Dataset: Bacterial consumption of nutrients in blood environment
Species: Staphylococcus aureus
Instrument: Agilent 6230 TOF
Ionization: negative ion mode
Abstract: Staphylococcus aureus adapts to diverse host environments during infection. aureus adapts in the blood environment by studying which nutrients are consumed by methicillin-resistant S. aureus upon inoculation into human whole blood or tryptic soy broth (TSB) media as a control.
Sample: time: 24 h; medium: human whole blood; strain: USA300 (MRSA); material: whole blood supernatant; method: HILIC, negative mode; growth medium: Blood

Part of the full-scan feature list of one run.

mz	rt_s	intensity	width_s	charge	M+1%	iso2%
284.042	11	5.8e3	30	-	-	-
162.974	12	8.5e3	6	-	-	-
440.229	12	6.0e3	11	-	-	-
174.963	14	1.0e4	7	-	-	-
485.136	14	6.3e3	7	-	-	-
211.937	16	2.7e4	11	-	-	-
439.241	16	1.7e4	9	-	-	-
399.125	16	6.5e3	5	-	-	-
385.131	17	1.1e4	32	-	-	-
288.929	17	9.0e3	17	-	-	-
329.151	17	7.7e3	12	-	-	-
326.036	17	7.4e3	18	-	-	-
307.993	17	6.7e3	28	-	-	-
309.155	18	9.9e3	10	-	-	-
174.959	20	1.1e4	22	-	-	-
236.958	20	7.5e3	15	-	-	-
116.927	21	3.0e4	6	-	-	-
116.951	21	1.6e4	6	-	-	-
271.075	21	7.5e3	12	-	-	-
399.131	21	6.8e3	18	-	-	-
161.038	22	8.7e3	19	-	-	-
204.977	23	1.1e4	19	-	-	-
111.870	23	9.3e3	9	-	-	-
171.057	23	7.7e3	16	-	-	-
362.940	23	6.8e3	31	-	-	-
353.209	24	9.8e3	36	-	-	-
323.157	24	8.3e3	12	-	-	-
171.009	24	7.7e3	18	-	-	-
485.131	24	6.6e3	15	-	-	-
224.044	24	5.8e3	24	-	-	-
161.041	25	7.3e3	18	-	-	-
317.026	25	6.0e3	19	-	-	-
215.024	26	1.1e4	30	-	-	-
323.162	26	9.2e3	24	-	-	-
197.962	26	9.0e3	8	-	-	-
195.033	26	7.5e3	14	-	-	-
228.069	27	2.2e4	10	-	-	-
393.173	27	8.5e3	23	-	-	-
403.263	27	6.5e3	30	-	-	-
242.097	28	8.3e3	10	-	-	-
193.934	28	7.9e3	15	-	-	-
266.984	28	6.0e3	7	-	-	-
485.138	29	6.7e3	12	-	-	-
214.006	30	8.8e3	9	-	-	-
175.043	31	1.0e4	21	-	-	-
440.232	31	6.7e3	6	-	-	-
1037.992	32	8.4e3	25	-	-	-
326.038	32	7.4e3	17	-	-	-
217.042	32	6.1e3	11	-	-	-
224.039	33	6.6e3	16	-	-	-
248.041	33	6.5e3	10	-	-	-
175.046	34	1.0e4	16	-	-	-
288.927	34	8.0e3	11	-	-	-
190.019	34	6.8e3	27	-	-	-
309.991	37	1.5e4	22	-	-	-
253.830	37	8.1e3	17	-	-	-
116.929	38	3.1e4	18	-	-	-
238.891	38	9.3e3	17	-	-	-
242.095	38	7.7e3	4	-	-	-
223.899	39	1.4e4	33	-	-	-
236.092	39	7.3e3	5	-	-	-
178.941	39	6.5e3	31	-	-	-
198.807	41	6.3e3	15	-	-	-
751.564	42	1.1e4	11	1	58	-
498.928	43	3.3e4	6	-	-	-
190.990	43	3.2e4	5	-	-	-
353.091	43	1.7e4	13	-	-	-
261.008	43	1.6e4	7	-	-	-
562.213	43	1.3e4	7	-	-	-
240.983	43	1.3e4	13	-	-	-
535.180	43	1.3e4	7	-	-	-
243.004	43	1.0e4	6	-	-	-
218.017	43	1.0e4	4	-	-	-
532.170	43	9.9e3	7	-	-	-
293.038	43	9.9e3	7	-	-	-
536.168	43	9.8e3	7	-	-	-
309.029	43	9.1e3	5	-	-	-
260.941	43	8.4e3	9	-	-	-
277.008	43	7.1e3	13	-	-	-
266.887	44	2.9e4	8	-	-	-
503.282	44	2.9e4	6	-	-	-
231.008	44	2.9e4	12	-	-	-
246.982	44	2.6e4	6	-	-	-
79.957	44	2.4e4	8	-	-	-
310.837	44	2.3e4	8	-	-	-
373.940	44	2.2e4	9	-	-	-
247.039	44	2.1e4	5	-	-	-
606.998	44	1.9e4	5	-	-	-
508.154	44	1.9e4	7	-	-	-
317.136	44	1.9e4	12	-	-	-
1124.003	44	1.6e4	7	-	-	-
555.155	44	1.6e4	9	1	40	-
93.030	44	1.4e4	5	-	-	-
450.090	44	1.3e4	8	-	-	-
238.994	44	1.3e4	6	-	-	-
812.040	44	1.3e4	4	-	-	-
312.835	44	1.3e4	5	-	-	-
516.170	44	1.2e4	8	1	40	-
622.975	44	1.2e4	5	-	-	-
224.938	44	1.1e4	6	-	-	-
